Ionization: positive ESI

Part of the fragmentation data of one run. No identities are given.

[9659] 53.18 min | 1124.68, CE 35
- 30-100%: 1065.70; 1066.65
- 5-30%: 994.62; 995.74; 1105.69; 1106.70
- 0-5%: 863.37; 1037.68; 1038.76; 1095.62

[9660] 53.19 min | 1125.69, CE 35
- 30-100%: 1066.61; 1067.64
- 5-30%: 995.67; 1106.66; 1107.68
- 0-5%: 996.71

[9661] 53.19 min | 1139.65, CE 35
- 30-100%: 1081.58; 1121.57
- 0-5%: 1053.57; 1111.71

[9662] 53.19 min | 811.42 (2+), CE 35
- 30-100%: 680.13; 736.67
- 5-30%: 666.23; 681.00; 722.69; 737.46; 788.18; 793.15; 794.11; 1065.46; 1066.48; 1164.60; 1165.56; 1221.62; 1222.58
- 0-5%: 723.51; 789.07; 801.81; 994.48; 995.54; 1166.55

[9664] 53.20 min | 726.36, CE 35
- 30-100%: 609.32
- 5-30%: 276.31; 400.97; 488.41; 608.60; 611.83; 668.39; 710.40
- 0-5%: 226.08; 363.49; 614.43; 676.36; 707.62

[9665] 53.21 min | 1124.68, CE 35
- 30-100%: 1065.69; 1066.65
- 5-30%: 994.53; 995.60; 1105.69; 1106.68
- 0-5%: 864.54; 1038.63; 1095.70; 1096.74

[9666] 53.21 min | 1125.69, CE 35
- 30-100%: 1066.68; 1067.65
- 5-30%: 995.72; 996.65; 1065.98; 1106.61; 1107.67
- 0-5%: 1038.70; 1096.61

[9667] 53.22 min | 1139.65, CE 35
- 30-100%: 1081.58; 1121.66
- 0-5%: 1010.62; 1121.04

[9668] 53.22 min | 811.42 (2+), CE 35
- 30-100%: 680.06; 736.66
- 5-30%: 665.82; 666.53; 680.96; 722.69; 737.50; 788.12; 793.64; 1065.47; 1066.52; 1164.58; 1165.52; 1221.56
- 0-5%: 723.63; 788.96; 792.86; 801.62; 994.43; 995.48; 1166.51; 1222.58

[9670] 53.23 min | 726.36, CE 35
- 30-100%: 609.36
- 5-30%: 375.21; 516.22; 608.38; 707.68; 708.47; 709.81; 719.98
- 0-5%: 376.21; 408.54; 482.64; 603.43; 640.64; 694.60

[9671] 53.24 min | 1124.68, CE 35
- 30-100%: 1065.64; 1066.64
- 5-30%: 994.64; 995.60; 1105.65; 1106.67
- 0-5%: 1038.77; 1095.60; 1096.66

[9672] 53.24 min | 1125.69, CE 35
- 30-100%: 1066.58; 1067.63
- 5-30%: 995.64; 996.70; 1106.66; 1107.65
- 0-5%: 864.50; 1038.66; 1096.65; 1097.62

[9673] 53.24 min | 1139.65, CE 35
- 30-100%: 1081.58; 1121.63
- 0-5%: 1010.68

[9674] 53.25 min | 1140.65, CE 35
- 30-100%: 1081.59; 1082.60; 1121.58; 1122.64
- 5-30%: 1010.62
- 0-5%: 1111.58

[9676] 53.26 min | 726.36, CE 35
- 30-100%: 609.13
- 5-30%: 441.27; 681.35; 682.54; 707.54
- 0-5%: 269.03; 471.41; 475.14; 487.57; 541.47; 650.47; 698.05

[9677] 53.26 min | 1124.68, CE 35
- 30-100%: 1065.67; 1066.64
- 5-30%: 994.59; 995.60; 1105.70; 1106.61
- 0-5%: 1037.67; 1038.68; 1096.75

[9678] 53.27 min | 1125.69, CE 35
- 30-100%: 1066.62; 1067.66
- 5-30%: 995.66; 1106.61; 1107.66
- 0-5%: 996.78; 1096.65

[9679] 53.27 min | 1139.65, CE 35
- 30-100%: 1081.65; 1121.63
- 5-30%: 1010.48; 1080.92

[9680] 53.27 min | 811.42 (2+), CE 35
- 30-100%: 680.13; 736.65
- 5-30%: 666.19; 680.98; 722.71; 737.50; 788.03; 788.74; 793.20; 794.00; 1065.54; 1164.67; 1165.61; 1166.58; 1221.66
- 0-5%: 666.95; 723.57; 728.03; 802.30; 994.42; 995.55; 1066.56; 1222.69

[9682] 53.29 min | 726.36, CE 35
- 30-100%: 609.47
- 5-30%: 347.37; 363.30; 453.46; 471.53; 488.11; 507.55; 608.87; 633.28; 690.46; 707.36; 708.44
- 0-5%: 235.32; 378.14; 501.56; 595.97; 698.55

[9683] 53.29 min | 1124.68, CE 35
- 30-100%: 1065.65; 1066.66
- 5-30%: 994.61; 995.71; 1037.72; 1105.66; 1106.66
- 0-5%: 863.47; 1038.78; 1095.60; 1096.70

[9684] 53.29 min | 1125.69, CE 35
- 30-100%: 1066.64; 1067.65
- 5-30%: 995.73; 996.73; 1106.67; 1107.77
- 0-5%: 1096.72; 1097.72

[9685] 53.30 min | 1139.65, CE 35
- 30-100%: 1081.62; 1121.70
- 5-30%: 1080.94
- 0-5%: 1010.52; 1111.55

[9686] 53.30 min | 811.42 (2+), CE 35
- 30-100%: 680.17; 736.37; 737.04
- 5-30%: 665.83; 666.51; 681.11; 722.69; 723.51; 788.18; 788.95; 793.57; 801.72; 994.46; 1065.46; 1066.58; 1164.54; 1165.65
- 0-5%: 308.24; 728.09; 792.77; 995.52; 1166.59; 1221.56; 1222.56; 1223.54

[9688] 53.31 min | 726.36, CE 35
- 30-100%: 609.43
- 5-30%: 295.57; 307.97; 608.68; 668.50; 672.06; 707.43
- 0-5%: 427.23; 489.95; 665.57

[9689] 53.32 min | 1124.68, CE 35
- 30-100%: 1065.67; 1066.64
- 5-30%: 994.56; 995.66; 1105.66; 1106.61
- 0-5%: 1037.71; 1038.67; 1095.66

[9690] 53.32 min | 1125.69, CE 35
- 30-100%: 1066.64; 1067.64
- 5-30%: 995.71; 1106.67; 1107.80
- 0-5%: 996.69; 1096.63

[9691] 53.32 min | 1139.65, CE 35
- 30-100%: 1081.57; 1121.63
- 0-5%: 1010.69

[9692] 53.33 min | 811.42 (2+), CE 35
- 30-100%: 680.21; 736.61
- 5-30%: 665.81; 666.60; 722.38; 723.07; 727.73; 737.46; 787.81; 788.52; 793.23; 794.09; 1065.50; 1164.55; 1165.56; 1221.58; 1222.64
- 0-5%: 801.75; 994.47; 1066.49

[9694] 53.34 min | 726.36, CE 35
- 30-100%: 609.25
- 5-30%: 255.19; 427.05; 499.37; 614.42; 622.49; 667.65; 684.59; 695.94; 707.87; 708.64; 717.39
- 0-5%: 362.27; 420.18; 559.97; 673.16; 679.67

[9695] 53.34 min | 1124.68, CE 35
- 30-100%: 1065.66; 1066.63
- 5-30%: 994.55; 995.59; 1105.66; 1106.64
- 0-5%: 863.44; 1038.61; 1095.67

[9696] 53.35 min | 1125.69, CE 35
- 30-100%: 1066.58; 1067.65
- 5-30%: 995.61; 1106.63; 1107.65
- 0-5%: 996.70

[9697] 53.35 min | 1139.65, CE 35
- 30-100%: 1081.55; 1121.66
- 5-30%: 1010.59
- 0-5%: 1111.54

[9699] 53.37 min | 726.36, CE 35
- 30-100%: 609.44
- 5-30%: 289.37; 368.58; 442.10; 607.77; 608.80; 611.93; 612.63; 638.68; 670.64; 679.61; 707.42; 708.63
- 0-5%: 245.14; 319.18; 509.99; 641.54; 666.87

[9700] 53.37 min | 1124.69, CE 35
- 30-100%: 1065.71; 1066.64
- 5-30%: 994.66; 995.65; 1105.69; 1106.68
- 0-5%: 1037.77; 1038.68; 1095.60; 1096.73

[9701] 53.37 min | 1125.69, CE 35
- 30-100%: 1066.65; 1067.65
- 5-30%: 995.62; 996.67; 1106.64; 1107.68
- 0-5%: 1039.66; 1096.69; 1097.81

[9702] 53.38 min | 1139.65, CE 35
- 30-100%: 1081.53; 1121.62
- 0-5%: 1010.60; 1053.60

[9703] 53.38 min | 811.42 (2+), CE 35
- 30-100%: 680.11; 736.67
- 5-30%: 666.15; 680.93; 722.88; 737.48; 787.89; 788.52; 793.20; 1065.57; 1164.62; 1165.59; 1221.60; 1222.58
- 0-5%: 666.92; 728.59; 794.09; 801.77; 1066.55; 1166.64

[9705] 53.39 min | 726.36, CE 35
- 30-100%: 609.32
- 5-30%: 441.07; 445.19; 481.17; 515.66; 553.41; 607.87; 637.32; 707.73
- 0-5%: 321.29; 558.19; 665.50; 679.15; 690.63; 708.90

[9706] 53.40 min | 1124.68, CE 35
- 30-100%: 1065.68; 1066.65
- 5-30%: 994.59; 995.67; 1105.66; 1106.65
- 0-5%: 1038.71; 1095.68
